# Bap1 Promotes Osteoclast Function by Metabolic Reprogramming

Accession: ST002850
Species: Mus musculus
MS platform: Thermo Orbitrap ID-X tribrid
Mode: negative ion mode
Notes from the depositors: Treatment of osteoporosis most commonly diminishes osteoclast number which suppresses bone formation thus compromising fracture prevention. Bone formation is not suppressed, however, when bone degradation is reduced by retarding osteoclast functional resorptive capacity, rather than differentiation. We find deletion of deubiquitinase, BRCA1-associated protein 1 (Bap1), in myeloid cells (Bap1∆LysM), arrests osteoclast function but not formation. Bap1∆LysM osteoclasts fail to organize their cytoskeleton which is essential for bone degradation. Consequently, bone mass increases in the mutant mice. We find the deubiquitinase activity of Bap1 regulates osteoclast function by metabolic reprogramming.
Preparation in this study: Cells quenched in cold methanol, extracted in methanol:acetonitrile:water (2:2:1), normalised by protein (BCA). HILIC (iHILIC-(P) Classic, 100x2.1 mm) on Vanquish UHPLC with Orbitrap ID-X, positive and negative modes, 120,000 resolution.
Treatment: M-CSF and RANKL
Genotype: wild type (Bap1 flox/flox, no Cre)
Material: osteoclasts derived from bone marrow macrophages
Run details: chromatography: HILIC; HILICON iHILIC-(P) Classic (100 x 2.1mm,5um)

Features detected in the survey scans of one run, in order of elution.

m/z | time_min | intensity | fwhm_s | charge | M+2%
212.835 | 5.04 | 2.9e3 | 22 | - | -
142.041 | 5.04 | 2.8e3 | 21 | - | -
144.057 | 5.04 | 2.3e3 | 10 | - | -
612.373 | 5.07 | 3.3e4 | 9 | 1 | -
329.219 | 5.07 | 3.0e4 | 9 | 1 | -
332.146 | 5.07 | 2.4e4 | 7 | 1 | -
458.263 | 5.07 | 1.7e4 | 9 | 1 | -
195.051 | 5.07 | 1.6e4 | 9 | - | -
359.229 | 5.07 | 7.9e3 | 10 | - | -
73.029 | 5.07 | 7.9e3 | 31 | - | -
203.104 | 5.07 | 7.1e3 | 7 | - | -
387.235 | 5.07 | 7.0e3 | 12 | - | -
391.210 | 5.07 | 5.2e3 | 10 | - | -
393.214 | 5.07 | 4.6e3 | 10 | - | -
319.126 | 5.07 | 4.5e3 | 7 | - | -
181.070 | 5.10 | 3.6e4 | 9 | - | -
415.230 | 5.10 | 2.4e4 | 7 | 1 | -
119.050 | 5.10 | 1.2e4 | 9 | - | -
187.109 | 5.10 | 1.2e4 | 7 | - | -
163.040 | 5.10 | 1.1e4 | 9 | - | -
259.094 | 5.10 | 1.0e4 | 5 | - | -
93.035 | 5.10 | 8.9e3 | 9 | - | -
472.252 | 5.10 | 8.7e3 | 9 | - | -
292.060 | 5.10 | 8.0e3 | 5 | - | -
540.315 | 5.10 | 7.4e3 | 9 | - | -
343.210 | 5.10 | 5.3e3 | 10 | - | -
94.030 | 5.10 | 4.6e3 | 26 | - | -
394.075 | 5.10 | 4.6e3 | 7 | - | -
827.432 | 5.10 | 3.9e3 | 9 | - | -
242.043 | 5.10 | 3.0e3 | 9 | - | -
111.009 | 5.10 | 2.5e3 | 22 | - | -
233.103 | 5.10 | 2.2e3 | 9 | - | -
272.091 | 5.13 | 1.3e4 | 7 | - | -
165.034 | 5.13 | 7.4e3 | 10 | - | -
322.072 | 5.13 | 7.2e3 | 7 | - | -
556.027 | 5.13 | 4.1e3 | 5 | - | -
148.959 | 5.16 | 4.9e3 | 16 | - | -
827.418 | 5.16 | 2.1e3 | 9 | - | -
78.953 | 5.16 | 2.0e3 | 10 | - | -
208.962 | 5.16 | 1.8e3 | 14 | - | -
531.318 | 5.19 | 5.2e3 | 10 | - | -
436.895 | 5.19 | 4.1e3 | 12 | - | -
444.213 | 5.19 | 3.8e3 | 9 | - | -
78.956 | 5.19 | 2.3e3 | 16 | - | -
80.963 | 5.22 | 2.4e4 | 16 | - | -
146.962 | 5.22 | 1.0e4 | 16 | - | -
356.953 | 5.22 | 9.7e3 | 16 | - | -
356.951 | 5.22 | 9.6e3 | 9 | - | -
110.990 | 5.22 | 8.6e3 | 14 | - | -
531.311 | 5.22 | 5.6e3 | 7 | - | -
514.913 | 5.22 | 5.3e3 | 10 | - | -
110.991 | 5.22 | 5.0e3 | 9 | - | -
336.974 | 5.22 | 4.4e3 | 16 | - | -
172.941 | 5.22 | 2.8e3 | 16 | - | -
110.950 | 5.22 | 2.7e3 | 14 | - | -
110.636 | 5.22 | 2.4e3 | 12 | - | -
110.959 | 5.22 | 2.1e3 | 12 | - | -
111.012 | 5.22 | 2.0e3 | 12 | - | -
470.907 | 5.24 | 4.5e4 | 10 | 1 | -
470.911 | 5.24 | 4.5e4 | 10 | 1 | -
176.056 | 5.24 | 2.9e4 | 10 | - | -
316.532 | 5.24 | 2.1e4 | 12 | 2 | -
318.077 | 5.24 | 1.8e4 | 12 | - | -
158.046 | 5.24 | 1.4e4 | 10 | - | -
468.947 | 5.24 | 1.1e4 | 10 | - | -
468.943 | 5.24 | 1.1e4 | 14 | - | -
346.055 | 5.24 | 1.0e4 | 12 | - | -
276.031 | 5.24 | 7.4e3 | 10 | - | -
746.068 | 5.24 | 6.2e3 | 7 | - | -
212.934 | 5.24 | 5.5e3 | 12 | - | -
158.534 | 5.24 | 4.3e3 | 12 | - | -
111.336 | 5.24 | 2.6e3 | 10 | - | -
398.182 | 5.24 | 2.6e3 | 12 | - | -
166.034 | 5.24 | 2.3e3 | 10 | - | -
484.918 | 5.24 | 2.2e3 | 9 | - | -
103.004 | 5.27 | 2.4e4 | 5 | - | -
634.065 | 5.27 | 6.0e3 | 10 | - | -
80.965 | 5.27 | 5.6e3 | 9 | - | -
454.951 | 5.27 | 4.1e3 | 9 | - | -
293.065 | 5.27 | 3.9e3 | 12 | - | -
222.991 | 5.27 | 3.4e3 | 10 | - | -
78.963 | 5.27 | 3.2e3 | 10 | - | -
436.891 | 5.27 | 2.9e3 | 16 | - | -
78.954 | 5.27 | 2.3e3 | 16 | - | -
83.026 | 5.27 | 2.0e3 | 19 | - | -
335.092 | 5.30 | 3.9e4 | 9 | 1 | 6
258.182 | 5.30 | 3.0e4 | 12 | 1 | -
244.960 | 5.30 | 2.1e4 | 17 | - | -
286.188 | 5.30 | 1.5e4 | 16 | - | -
222.985 | 5.30 | 1.3e4 | 16 | - | -
159.030 | 5.30 | 1.3e4 | 12 | - | -
634.074 | 5.30 | 8.8e3 | 14 | - | -
102.056 | 5.30 | 8.2e3 | 45 | - | -
110.977 | 5.30 | 5.7e3 | 12 | - | -
78.962 | 5.30 | 5.3e3 | 14 | - | -
315.203 | 5.30 | 5.0e3 | 14 | - | -
522.261 | 5.30 | 4.6e3 | 9 | - | -
110.992 | 5.30 | 4.6e3 | 16 | - | -
118.951 | 5.30 | 4.1e3 | 16 | - | -
156.936 | 5.30 | 3.7e3 | 9 | - | -
454.203 | 5.30 | 3.5e3 | 10 | - | -
158.925 | 5.30 | 3.2e3 | 12 | - | -
453.952 | 5.30 | 3.0e3 | 10 | - | -
103.015 | 5.30 | 1.9e3 | 14 | - | -
264.934 | 5.33 | 3.7e4 | 17 | - | -
188.963 | 5.33 | 2.6e4 | 21 | - | -
357.225 | 5.33 | 1.3e4 | 10 | - | -
94.982 | 5.33 | 1.2e4 | 17 | - | -
113.024 | 5.33 | 1.2e4 | 7 | - | -
322.073 | 5.33 | 1.1e4 | 12 | - | -
514.919 | 5.33 | 6.8e3 | 16 | - | -
132.967 | 5.33 | 6.5e3 | 19 | - | -
342.911 | 5.33 | 6.2e3 | 17 | - | -
110.994 | 5.33 | 5.8e3 | 9 | - | -
154.992 | 5.33 | 5.4e3 | 16 | - | -
173.981 | 5.33 | 5.2e3 | 21 | - | -
335.974 | 5.33 | 4.9e3 | 14 | - | -
283.944 | 5.33 | 4.8e3 | 16 | - | -
412.258 | 5.33 | 4.4e3 | 14 | - | -
370.175 | 5.33 | 3.6e3 | 10 | - | -
130.041 | 5.33 | 3.2e3 | 10 | - | -
428.264 | 5.33 | 2.9e3 | 12 | - | -
78.965 | 5.33 | 2.4e3 | 12 | - | -
133.052 | 5.33 | 2.0e3 | 9 | - | -
284.949 | 5.33 | 1.9e3 | 16 | - | -
241.012 | 5.33 | 1.8e3 | 7 | - | -
101.024 | 5.36 | 3.7e4 | 7 | - | -
123.902 | 5.36 | 2.6e4 | 29 | - | -
400.257 | 5.36 | 2.4e4 | 9 | - | -
329.219 | 5.36 | 2.3e4 | 9 | 1 | -
373.191 | 5.36 | 1.6e4 | 7 | - | -
94.982 | 5.36 | 1.1e4 | 14 | - | -
351.070 | 5.36 | 1.1e4 | 9 | - | -
439.935 | 5.36 | 8.0e3 | 12 | 2 | -
586.918 | 5.36 | 6.5e3 | 7 | 3 | -
210.910 | 5.36 | 6.2e3 | 12 | - | -
196.895 | 5.36 | 5.9e3 | 19 | - | -
447.083 | 5.36 | 5.6e3 | 10 | - | -
115.040 | 5.36 | 5.6e3 | 16 | - | -
266.940 | 5.36 | 4.8e3 | 14 | - | -
194.968 | 5.36 | 4.4e3 | 7 | - | -
441.213 | 5.36 | 3.8e3 | 14 | - | -
284.941 | 5.36 | 3.3e3 | 16 | - | -
411.110 | 5.36 | 2.6e3 | 7 | - | -
83.014 | 5.36 | 1.8e3 | 14 | - | -
129.019 | 5.39 | 4.2e4 | 10 | - | -
179.056 | 5.39 | 2.8e4 | 7 | - | -
71.014 | 5.39 | 2.1e4 | 12 | - | -
185.057 | 5.39 | 1.3e4 | 9 | - | -
96.977 | 5.39 | 1.1e4 | 17 | - | -
643.382 | 5.39 | 1.1e4 | 10 | - | -
85.029 | 5.39 | 1.1e4 | 12 | - | -
147.030 | 5.39 | 7.9e3 | 12 | - | -
379.197 | 5.39 | 6.7e3 | 10 | - | -
440.187 | 5.39 | 6.5e3 | 9 | - | -
416.250 | 5.39 | 6.4e3 | 10 | - | -
215.033 | 5.39 | 5.8e3 | 12 | - | -
168.007 | 5.39 | 5.4e3 | 7 | - | -
699.384 | 5.39 | 5.4e3 | 7 | - | -
421.542 | 5.39 | 3.1e3 | 7 | - | -
177.040 | 5.39 | 2.6e3 | 16 | - | -
499.287 | 5.39 | 2.6e3 | 9 | - | -
97.030 | 5.39 | 1.9e3 | 9 | - | -
111.008 | 5.39 | 1.7e3 | 14 | - | -
131.035 | 5.42 | 1.4e4 | 14 | - | -
364.090 | 5.42 | 3.6e3 | 10 | - | -
456.084 | 5.42 | 3.1e3 | 9 | - | -
373.220 | 5.45 | 1.7e4 | 12 | - | -
116.072 | 5.45 | 1.6e4 | 10 | - | -
611.038 | 5.45 | 9.8e3 | 5 | - | -
486.027 | 5.47 | 1.4e4 | 12 | - | -
306.076 | 5.47 | 1.0e4 | 21 | - | -
611.047 | 5.47 | 9.6e3 | 7 | - | -
250.021 | 5.47 | 9.1e3 | 7 | - | -
173.093 | 5.47 | 9.0e3 | 14 | - | -
736.063 | 5.47 | 7.5e3 | 9 | - | -
498.232 | 5.47 | 4.1e3 | 10 | - | -
498.238 | 5.47 | 3.9e3 | 14 | - | -
134.865 | 5.47 | 2.0e3 | 19 | - | -
79.957 | 5.50 | 2.6e4 | 10 | - | -
249.030 | 5.50 | 1.2e4 | 9 | - | -
874.101 | 5.50 | 9.4e3 | 12 | 1 | -
628.061 | 5.50 | 6.5e3 | 7 | - | -
69.342 | 5.50 | 6.2e3 | 10 | - | -
488.116 | 5.50 | 6.2e3 | 9 | - | -
374.035 | 5.50 | 5.0e3 | 12 | - | -
93.973 | 5.50 | 3.0e3 | 10 | - | -
104.025 | 5.50 | 2.0e3 | 17 | - | -
124.012 | 5.53 | 4.4e4 | 14 | - | -
81.953 | 5.53 | 3.9e4 | 15 | - | -
271.004 | 5.53 | 2.5e4 | 21 | - | -
69.341 | 5.53 | 8.9e3 | 10 | - | -
128.007 | 5.53 | 5.1e3 | 15 | - | -
81.962 | 5.53 | 4.9e3 | 12 | - | -
444.256 | 5.53 | 4.1e3 | 21 | - | -
69.341 | 5.53 | 3.5e3 | 10 | - | -
503.039 | 5.53 | 3.5e3 | 9 | - | -
286.979 | 5.53 | 2.7e3 | 14 | - | -
363.097 | 5.53 | 2.5e3 | 14 | - | -
106.982 | 5.53 | 2.1e3 | 7 | - | -
